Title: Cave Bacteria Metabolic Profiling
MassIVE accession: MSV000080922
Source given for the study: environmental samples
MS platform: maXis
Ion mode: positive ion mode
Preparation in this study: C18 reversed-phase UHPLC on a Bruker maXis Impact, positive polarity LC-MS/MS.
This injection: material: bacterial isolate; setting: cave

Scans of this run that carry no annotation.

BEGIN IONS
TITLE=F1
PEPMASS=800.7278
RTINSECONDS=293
86.097 13
120.081 100
121.082 29
129.099 18
150.085 12
152.103 12
169.215 12
186.121 17
214.117 20
229.154 13
267.146 69
268.149 25
287.102 11
295.144 26
296.151 14
360.184 18
396.169 14
409.180 13
417.229 12
429.239 12
466.700 12
509.248 25
533.695 11
552.044 12
557.541 12
572.262 13
586.395 11
617.858 12
END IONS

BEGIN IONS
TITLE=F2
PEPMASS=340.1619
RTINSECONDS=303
98.985 12
105.069 10
110.077 8
120.078 10
122.086 8
129.098 9
164.123 8
168.104 9
181.073 66
182.080 8
183.115 8
195.108 8
199.085 100
200.031 8
200.083 8
209.067 27
210.938 9
215.064 8
226.155 8
227.078 24
229.058 8
235.075 10
271.069 12
277.039 9
299.105 8
308.153 10
319.047 11
338.201 12
END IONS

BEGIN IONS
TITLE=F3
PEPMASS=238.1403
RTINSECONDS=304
91.054 3
94.065 5
95.084 4
106.064 4
108.077 8
109.063 15
119.084 6
120.082 4
121.087 8
135.101 4
136.111 36
137.093 5
137.113 3
148.074 24
149.081 8
150.126 8
162.090 5
178.120 100
179.124 12
238.140 10
END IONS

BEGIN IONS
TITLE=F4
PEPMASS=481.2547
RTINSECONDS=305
86.095 8
112.088 20
117.970 10
124.042 8
156.072 12
162.096 11
169.061 8
172.095 9
193.062 9
193.136 8
199.051 8
201.132 9
212.106 9
229.151 12
235.077 8
241.089 10
250.184 9
251.145 11
252.092 9
255.206 9
256.071 9
265.168 11
281.149 9
306.664 11
323.111 11
337.163 9
341.293 9
481.254 100
END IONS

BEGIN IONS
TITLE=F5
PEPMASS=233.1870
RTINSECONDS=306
87.047 12
96.933 10
105.072 10
106.026 11
119.086 12
121.060 11
124.000 10
128.059 11
133.081 12
133.096 12
144.029 13
144.050 11
147.081 11
147.125 12
156.084 15
159.082 12
186.900 10
187.104 17
188.120 13
189.020 13
201.127 20
202.121 19
203.138 13
207.090 17
213.051 11
217.155 100
231.050 12
233.187 64
END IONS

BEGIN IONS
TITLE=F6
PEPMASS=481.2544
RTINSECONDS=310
86.092 11
105.032 21
106.063 10
129.099 23
130.103 14
145.085 9
170.059 13
171.028 11
172.094 18
217.079 10
231.059 9
231.118 13
232.933 11
233.190 12
250.962 10
254.097 21
264.860 9
289.026 9
302.795 11
314.218 9
324.190 9
331.037 11
335.139 14
338.069 10
347.079 13
358.108 9
479.225 12
481.255 100
END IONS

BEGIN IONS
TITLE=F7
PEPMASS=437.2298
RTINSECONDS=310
101.074 8
118.920 8
132.975 8
137.089 8
147.190 10
149.114 10
167.058 8
181.100 9
183.056 8
196.056 8
203.045 8
204.040 8
219.172 9
220.885 8
222.896 8
225.041 10
251.085 12
263.042 8
266.078 9
280.136 11
283.102 8
287.059 8
299.810 9
313.233 9
329.062 8
334.111 10
411.335 8
437.229 100
END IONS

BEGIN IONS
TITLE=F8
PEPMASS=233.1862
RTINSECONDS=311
86.065 13
87.042 13
96.929 11
105.070 19
108.051 12
116.050 12
121.068 16
125.067 13
129.064 12
130.083 19
145.013 12
147.112 12
151.992 11
153.030 12
161.045 11
161.095 21
168.952 13
169.131 15
173.091 13
175.111 22
175.144 13
187.104 13
192.135 13
201.131 27
208.063 13
217.156 100
218.161 30
233.185 66
END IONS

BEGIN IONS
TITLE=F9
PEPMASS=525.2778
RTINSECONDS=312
110.068 7
115.041 8
120.077 9
130.082 9
136.072 7
155.093 8
164.102 11
200.104 7
218.152 7
222.101 8
226.157 8
228.919 7
233.085 7
248.130 7
251.038 7
263.119 7
296.132 8
304.083 9
318.088 7
318.198 7
319.135 7
319.171 9
323.072 7
331.815 7
379.680 8
388.175 7
498.837 7
525.279 100
END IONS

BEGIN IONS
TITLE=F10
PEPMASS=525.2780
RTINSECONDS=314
86.098 11
102.901 8
110.067 8
116.069 7
136.064 10
143.005 8
158.082 7
159.089 8
167.143 8
180.073 7
187.106 8
213.091 8
215.136 8
234.775 8
240.089 11
261.117 8
285.166 8
298.960 8
307.064 10
327.031 9
357.416 8
367.147 8
368.088 11
394.699 8
486.589 8
514.217 8
523.257 13
525.281 100
END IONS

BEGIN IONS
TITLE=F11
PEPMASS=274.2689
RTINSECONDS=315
81.959 11
84.962 14
91.052 9
91.065 12
95.082 9
98.991 11
99.078 12
102.090 10
106.080 18
119.956 9
130.066 11
132.959 9
135.081 9
137.010 14
157.077 11
158.007 10
172.075 11
177.086 10
186.080 9
196.136 11
204.949 11
215.063 9
216.075 10
230.129 10
231.085 11
243.198 12
269.160 11
274.268 100
END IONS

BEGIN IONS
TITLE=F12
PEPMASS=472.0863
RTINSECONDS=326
84.083 9
105.041 10
108.045 33
109.049 8
121.086 8
137.056 9
155.093 10
156.012 43
160.076 34
161.078 11
172.094 9
183.096 8
188.072 100
190.125 13
217.100 8
225.065 9
227.065 12
230.161 8
263.153 8
285.024 12
290.876 8
314.132 10
361.258 10
384.696 8
414.180 9
416.188 10
469.175 11
470.245 14
END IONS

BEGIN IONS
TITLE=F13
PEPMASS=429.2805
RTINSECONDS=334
99.093 5
105.072 6
110.074 4
115.054 4
129.104 4
133.061 9
145.100 4
151.084 5
156.087 5
157.045 5
174.060 5
179.076 5
192.190 4
229.076 6
233.013 4
237.082 5
259.147 5
264.852 4
273.144 5
288.142 5
295.047 5
311.369 4
313.136 4
325.097 5
387.236 11
388.237 8
406.102 6
429.282 100
END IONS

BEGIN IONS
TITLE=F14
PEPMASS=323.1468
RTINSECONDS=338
81.070 10
93.070 9
95.086 12
110.070 16
116.975 9
123.118 8
124.044 9
135.118 9
167.075 8
174.218 8
176.976 9
188.003 9
198.055 9
209.147 8
213.025 8
215.102 8
226.060 8
227.984 10
233.106 14
246.110 9
251.124 18
251.909 8
253.160 8
268.071 8
282.001 9
290.025 8
321.212 9
323.148 100
END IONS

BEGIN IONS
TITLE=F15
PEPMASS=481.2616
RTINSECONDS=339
76.043 7
93.070 9
97.992 9
107.051 7
111.020 7
123.081 8
129.105 7
150.089 12
195.070 7
209.090 7
219.032 7
219.162 7
228.025 7
265.024 8
268.117 7
273.047 7
273.184 9
277.165 7
313.114 8
315.142 9
333.061 7
333.260 7
338.210 9
364.147 8
400.147 7
404.074 10
410.214 9
481.262 100
END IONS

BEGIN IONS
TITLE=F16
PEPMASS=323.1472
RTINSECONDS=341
92.052 13
105.070 10
109.068 11
113.059 10
141.075 10
145.038 10
154.065 11
158.006 10
163.114 14
166.092 9
167.978 9
169.057 11
171.008 9
173.105 10
181.077 9
196.116 13
199.872 11
210.939 9
251.125 81
253.980 11
259.968 10
278.022 13
285.142 10
289.052 10
303.192 11
308.037 18
317.104 9
323.148 100
END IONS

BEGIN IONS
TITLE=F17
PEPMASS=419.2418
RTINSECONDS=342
87.043 11
95.063 12
99.082 12
109.954 11
119.094 10
128.084 11
144.070 17
152.147 16
163.108 10
179.108 10
190.001 11
197.130 12
200.964 11
204.070 11
204.951 11
211.137 12
213.118 15
225.107 11
231.106 12
250.086 11
253.085 11
267.083 11
283.185 13
286.102 12
321.151 12
331.109 11
399.242 15
419.242 100
END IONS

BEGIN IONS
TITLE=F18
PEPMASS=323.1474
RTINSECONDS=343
81.070 13
102.092 13
103.058 15
119.089 12
144.079 13
145.102 13
146.026 13
149.096 13
159.903 12
162.135 13
173.099 18
185.134 13
192.105 12
231.176 13
238.102 15
245.091 13
251.126 73
253.086 24
260.006 25
265.056 15
271.103 23
272.122 14
290.934 13
301.105 21
308.030 17
315.155 15
321.204 15
323.148 100
END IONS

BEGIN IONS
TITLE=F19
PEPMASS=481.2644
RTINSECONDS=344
86.100 7
97.029 7
109.033 7
111.075 9
117.065 7
130.083 7
141.079 7
152.066 8
172.098 11
173.110 7
177.062 7
185.103 8
190.977 7
195.898 7
240.113 7
286.042 7
327.048 7
329.144 7
330.129 7
332.086 7
361.187 7
371.808 7
372.053 8
378.202 7
421.231 7
434.230 7
462.345 8
481.264 100
END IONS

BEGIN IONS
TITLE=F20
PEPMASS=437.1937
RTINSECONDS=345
64.997 12
108.088 14
141.008 16
145.016 13
146.076 13
159.109 12
172.095 19
175.111 13
181.101 16
189.128 20
205.942 13
212.091 18
219.951 12
223.022 14
225.145 12
226.129 13
234.156 14
257.034 12
264.933 12
266.959 13
276.158 13
298.231 13
298.960 13
303.140 12
343.016 14
396.209 19
416.982 13
437.197 100
END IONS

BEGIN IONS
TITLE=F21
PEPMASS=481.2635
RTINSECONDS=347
86.104 8
88.042 10
110.974 8
113.059 9
116.071 14
120.052 8
131.039 8
137.064 8
146.999 15
158.082 13
172.094 17
201.138 9
213.072 8
217.062 8
224.139 8
241.081 8
256.970 8
277.119 9
281.174 8
284.122 8
285.124 8
290.161 8
292.036 8
301.135 11
350.210 8
355.081 8
444.235 9
481.265 100
END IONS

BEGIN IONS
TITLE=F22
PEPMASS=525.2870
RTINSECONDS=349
84.083 8
91.054 7
96.044 7
115.086 7
136.062 12
159.097 13
179.012 8
202.059 7
209.987 8
226.118 7
226.155 11
229.161 8
230.052 7
235.996 7
250.045 8
256.938 13
256.979 7
280.126 8
282.960 7
290.957 7
311.183 10
314.115 7
337.151 8
393.992 7
462.776 7
469.707 7
523.227 7
525.289 100
END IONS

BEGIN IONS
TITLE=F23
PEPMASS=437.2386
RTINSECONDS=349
79.000 12
84.079 11
105.037 10
116.044 10
137.068 10
158.924 10
161.033 13
180.094 11
185.094 10
199.139 10
207.139 11
213.037 10
213.092 11
217.119 17
232.071 12
236.088 13
247.126 10
251.118 11
260.968 11
261.061 11
269.042 10
294.129 11
299.152 11
316.130 11
317.205 10
325.974 12
422.103 10
437.238 100
END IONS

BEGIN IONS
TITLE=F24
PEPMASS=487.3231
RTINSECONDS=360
103.038 8
110.072 16
119.088 7
132.037 9
133.064 7
136.083 6
160.068 6
190.074 6
196.148 6
210.030 6
210.053 6
235.142 6
238.154 6
242.075 7
245.153 6
265.140 6
275.114 7
277.181 7
299.257 11
309.125 8
329.103 6
354.740 7
370.995 6
389.166 7
420.141 6
445.272 8
476.282 6
487.324 100
END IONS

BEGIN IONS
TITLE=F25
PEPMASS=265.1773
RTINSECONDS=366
94.048 9
98.981 14
99.076 10
100.075 11
101.059 11
110.073 9
131.928 9
133.106 11
138.990 9
140.051 27
141.053 16
145.069 10
148.140 9
157.110 9
165.000 10
167.060 100
168.062 30
175.103 9
177.113 9
185.071 54
186.074 23
189.070 10
191.054 10
191.095 9
199.105 10
224.130 16
237.103 12
251.060 11
END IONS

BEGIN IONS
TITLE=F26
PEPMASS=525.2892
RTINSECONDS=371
84.085 8
87.041 6
89.026 6
101.074 6
136.060 6
167.077 6
171.008 8
177.099 7
186.113 8
207.113 6
211.138 6
231.036 7
256.224 8
267.089 7
268.090 7
277.076 6
290.114 10
298.106 9
303.028 7
319.109 11
320.702 7
340.205 6
352.198 6
395.176 6
473.502 7
486.948 6
523.261 7
525.289 100
END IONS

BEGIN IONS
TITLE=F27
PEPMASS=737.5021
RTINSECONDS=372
172.104 9
226.069 11
284.967 9
310.055 9
329.151 13
357.197 9
372.095 9
408.127 9
412.335 10
435.182 9
436.938 11
437.194 9
438.198 12
477.251 9
495.155 9
543.559 10
600.907 10
609.292 9
609.940 10
632.297 9
639.525 13
680.331 9
680.845 12
684.387 9
690.678 9
724.142 9
735.500 10
737.502 100
END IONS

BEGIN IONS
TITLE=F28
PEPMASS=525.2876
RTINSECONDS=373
120.087 6
124.024 6
124.938 6
129.064 7
136.062 5
174.139 6
186.111 13
193.084 6
197.094 6
214.120 5
240.097 6
242.088 7
267.092 6
297.119 5
301.139 6
303.053 6
326.980 5
331.220 5
337.105 20
338.102 7
339.161 6
341.233 6
349.180 6
371.118 7
377.162 6
405.245 6
438.268 6
525.288 100
END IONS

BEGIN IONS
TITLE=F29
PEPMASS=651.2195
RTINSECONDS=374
119.087 4
124.942 5
133.060 4
135.875 4
139.936 4
158.088 4
173.010 4
186.909 4
193.131 5
241.155 4
253.125 4
266.034 5
278.146 5
281.201 4
293.162 4
311.152 4
329.176 5
337.104 100
338.109 20
339.110 11
348.115 4
352.363 5
375.030 4
383.193 4
429.680 4
437.193 4
449.012 4
630.249 5
END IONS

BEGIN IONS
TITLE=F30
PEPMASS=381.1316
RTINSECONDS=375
84.958 5
105.086 6
107.084 6
113.982 6
127.042 5
136.104 5
139.119 5
144.992 6
159.094 6
160.994 5
166.995 6
201.051 5
215.017 7
217.135 6
219.176 11
233.085 5
240.078 5
253.062 5
262.876 6
272.079 5
292.036 5
331.216 5
333.209 5
334.153 5
335.151 6
341.171 5
361.224 5
381.131 100
END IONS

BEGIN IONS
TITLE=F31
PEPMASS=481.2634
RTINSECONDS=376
86.059 9
101.058 8
123.944 8
133.104 8
148.036 8
158.093 7
172.096 11
173.031 8
181.050 7
185.098 8
186.026 11
205.130 7
223.158 7
226.912 7
243.074 7
244.910 8
254.102 7
255.112 10
271.243 8
297.137 7
307.066 8
314.150 7
319.233 8
363.172 7
370.138 9
417.005 7
443.280 8
481.261 100
END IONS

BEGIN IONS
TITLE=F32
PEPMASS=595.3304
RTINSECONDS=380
186.119 3
191.246 3
271.129 4
299.898 4
301.104 3
301.175 4
315.193 7
316.200 3
317.142 53
317.208 5
318.142 11
319.191 5
323.156 7
327.378 3
335.153 100
336.156 27
337.155 5
353.164 72
353.253 3
354.166 12
355.170 4
361.230 3
492.129 3
539.264 15
540.273 6
543.251 3
593.393 3
595.333 17
END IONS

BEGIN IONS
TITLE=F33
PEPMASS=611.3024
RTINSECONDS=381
107.051 10
295.064 14
306.135 10
320.092 10
323.159 29
331.188 14
332.191 13
334.104 12
335.098 11
336.129 9
351.125 14
353.127 11
387.052 33
388.051 12
401.092 9
443.115 100
444.122 23
497.186 18
499.177 83
499.257 12
500.182 22
501.189 11
529.233 17
554.237 10
555.241 73
556.245 11
557.248 9
611.311 15
END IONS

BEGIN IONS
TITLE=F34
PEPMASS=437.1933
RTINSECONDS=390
87.056 23
90.979 30
91.050 26
105.070 28
121.027 24
123.118 21
148.120 27
156.990 24
169.033 25
172.099 35
184.095 23
212.085 38
229.151 23
249.115 30
283.177 25
295.268 25
301.124 23
304.147 22
326.081 26
327.130 29
329.698 22
336.668 22
337.154 25
341.008 26
376.347 24
391.212 23
420.184 23
437.190 100
END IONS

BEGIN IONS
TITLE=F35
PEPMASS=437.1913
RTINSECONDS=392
97.858 36
117.851 33
119.997 48
120.095 41
136.111 45
140.070 37
146.114 47
150.093 41
158.081 52
167.033 49
172.092 49
173.100 41
174.099 36
196.140 35
211.091 33
219.146 38
245.906 34
264.113 40
287.121 38
293.053 35
306.144 36
315.045 40
335.095 34
344.202 34
373.077 36
377.157 34
409.159 39
437.194 100
END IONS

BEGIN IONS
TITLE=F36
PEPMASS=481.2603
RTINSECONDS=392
106.938 8
111.020 6
122.075 6
128.983 6
172.099 9
173.047 6
173.096 12
179.153 6
186.107 7
191.037 6
192.152 7
210.834 8
215.047 6
220.104 6
225.113 6
240.084 11
262.003 7
263.001 7
265.175 8
266.134 6
280.141 6
295.747 6
327.173 6
368.232 6
371.255 6
378.173 7
395.227 6
481.258 100
END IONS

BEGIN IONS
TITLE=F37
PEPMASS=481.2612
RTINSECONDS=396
117.092 7
125.093 7
148.128 8
172.097 13
173.138 8
186.115 7
195.114 7
216.960 7
226.069 7
227.119 7
237.909 8
251.193 7
261.026 7
262.138 9
264.157 10
278.965 7
289.880 7
291.313 7
305.112 7
315.076 9
321.022 8
348.894 7
350.221 7
355.220 8
379.230 8
455.250 7
479.271 11
481.261 100
END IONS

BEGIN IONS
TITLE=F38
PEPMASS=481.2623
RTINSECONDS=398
83.062 10
87.045 9
96.060 8
98.098 9
101.060 7
107.088 9
124.978 7
130.091 10
155.041 7
172.097 21
179.158 9
193.137 10
197.112 8
201.129 7
222.049 9
247.949 7
249.115 7
254.099 11
255.013 7
270.998 8
279.214 8
291.194 8
295.238 7
313.132 8
405.154 8
463.344 8
479.277 10
481.263 100
END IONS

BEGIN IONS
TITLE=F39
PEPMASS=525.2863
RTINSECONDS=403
122.072 8
123.118 9
129.100 8
130.061 8
140.075 9
155.068 8
160.083 8
167.090 8
172.095 12
212.091 8
215.113 8
217.129 9
225.107 10
245.000 8
291.193 8
296.256 7
301.165 10
306.171 12
316.139 9
317.059 8
337.263 8
389.137 11
404.024 8
448.252 9
480.250 10
487.127 8
505.258 10
525.288 100
END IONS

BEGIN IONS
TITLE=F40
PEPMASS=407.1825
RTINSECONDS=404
84.081 13
87.047 10
107.053 15
109.987 9
110.073 11
110.127 10
151.074 9
153.025 13
163.108 11
172.098 10
201.056 10
201.129 9
212.106 9
214.137 9
233.122 9
278.135 18
286.158 9
287.158 10
293.170 17
294.043 9
296.147 34
297.151 15
319.037 12
341.242 13
345.198 16
361.235 10
391.194 9
407.184 100
END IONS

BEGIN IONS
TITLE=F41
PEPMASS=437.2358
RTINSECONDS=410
116.073 6
131.088 6
138.980 6
151.079 6
155.058 6
159.116 6
165.002 8
169.040 6
173.005 6
178.967 6
185.081 7
189.067 6
201.976 7
202.123 6
212.084 11
215.040 6
237.140 6
252.136 6
289.203 7
290.160 6
301.132 8
324.192 6
343.041 6
352.225 6
356.727 6
367.907 7
373.119 6
437.237 100
END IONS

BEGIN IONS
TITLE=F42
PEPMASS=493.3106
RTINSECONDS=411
121.005 11
147.118 10
153.998 10
164.923 11
168.070 11
171.080 11
172.101 18
173.104 10
189.048 10
192.022 10
211.140 18
213.123 13
249.046 12
263.191 15
276.159 10
288.926 11
292.090 11
293.210 15
322.160 13
322.219 11
334.004 13
336.181 10
345.697 11
381.155 10
427.141 12
431.321 10
437.234 10
493.315 100
END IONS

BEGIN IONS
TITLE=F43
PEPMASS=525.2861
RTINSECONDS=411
97.062 10
126.999 11
128.104 10
129.093 10
131.070 11
136.065 16
158.080 12
166.209 11
172.099 15
172.952 10
180.093 11
180.892 10
199.155 9
229.094 10
246.128 13
277.151 11
316.146 15
324.220 16
339.182 10
349.161 9
353.120 10
425.105 12
438.309 10
479.162 9
501.472 10
523.250 10
523.327 16
525.286 100
END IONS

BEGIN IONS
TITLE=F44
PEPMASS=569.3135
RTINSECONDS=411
101.012 9
129.104 8
159.011 11
172.099 10
173.122 9
205.141 9
239.973 9
245.081 8
278.099 9
279.135 10
293.195 8
300.807 8
315.187 12
317.122 8
321.171 11
321.196 8
327.817 11
333.074 10
360.653 10
381.843 8
396.247 9
406.161 9
471.250 10
473.194 9
504.240 9
507.271 8
534.646 10
569.313 100
END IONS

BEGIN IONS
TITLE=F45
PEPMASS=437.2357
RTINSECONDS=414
112.097 9
116.962 8
120.081 24
129.109 8
135.946 10
146.961 9
147.120 10
148.069 9
161.140 10
166.084 9
168.065 10
170.976 10
179.028 10
228.138 9
237.002 9
240.115 11
249.812 10
261.152 8
261.218 9
263.206 10
273.093 8
317.163 9
327.245 10
335.165 9
337.245 12
362.259 10
371.121 9
437.236 100
END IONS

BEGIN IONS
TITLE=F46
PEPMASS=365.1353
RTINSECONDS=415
87.046 15
105.032 12
116.985 12
121.106 13
126.968 12
135.116 11
143.083 12
147.120 10
163.110 14
168.860 10
180.139 13
181.122 23
188.109 14
193.043 13
196.976 10
197.065 11
203.028 10
204.004 13
230.139 15
236.125 13
243.096 10
281.213 13
284.852 13
303.119 11
319.279 11
323.114 11
359.243 11
365.136 100
END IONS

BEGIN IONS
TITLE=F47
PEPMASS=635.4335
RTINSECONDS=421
105.031 15
116.052 13
122.055 13
156.967 14
158.962 12
164.150 13
172.096 14
172.120 14
217.112 12
236.910 13
245.115 14
289.159 13
309.163 14
310.121 15
331.223 15
337.230 14
362.869 12
365.133 40
375.172 13
378.177 13
388.244 18
394.907 15
428.954 21
463.057 12
487.312 14
573.357 19
631.441 13
635.436 100
END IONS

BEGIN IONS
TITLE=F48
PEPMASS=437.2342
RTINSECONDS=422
73.088 8
107.088 11
121.069 8
130.082 8
130.982 8
135.078 7
136.125 8
155.098 8
172.094 11
179.108 8
207.139 8
212.098 9
220.036 9
230.130 8
243.134 7
247.133 11
256.180 8
263.133 7
268.139 9
282.011 10
291.157 7
303.184 12
307.139 8
311.316 7
336.114 8
357.200 9
435.258 12
437.236 100
END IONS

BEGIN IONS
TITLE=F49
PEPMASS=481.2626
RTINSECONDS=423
87.047 7
97.066 11
133.090 10
135.044 7
157.092 8
158.084 8
174.102 7
178.154 8
224.130 8
250.063 9
254.097 10
256.129 7
256.266 12
269.080 7
275.173 10
279.194 7
303.198 14
311.158 11
323.076 7
326.156 9
337.092 7
359.662 7
397.035 7
404.165 9
421.223 8
432.341 7
445.325 8
481.263 100
END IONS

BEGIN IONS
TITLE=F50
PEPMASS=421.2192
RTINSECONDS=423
88.990 6
121.027 6
138.057 7
141.992 6
144.961 6
153.976 7
158.971 6
162.092 6
174.055 9
174.995 9
203.099 9
211.753 6
221.055 6
235.136 8
249.084 7
267.130 11
269.054 6
309.845 6
325.199 6
345.139 6
358.246 7
362.230 9
363.160 8
369.163 8
376.102 6
392.163 6
419.282 8
421.220 100
END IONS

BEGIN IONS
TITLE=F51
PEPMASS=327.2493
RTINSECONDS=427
95.090 8
98.998 8
100.045 9
121.104 9
126.098 12
137.097 8
145.018 8
145.103 9
156.176 8
159.001 9
169.020 8
171.927 11
182.046 9
187.074 8
187.153 8
209.098 9
217.065 8
226.897 8
229.151 8
232.067 8
242.131 10
256.088 9
262.022 8
285.144 9
305.820 8
309.278 8
325.225 17
327.248 100
END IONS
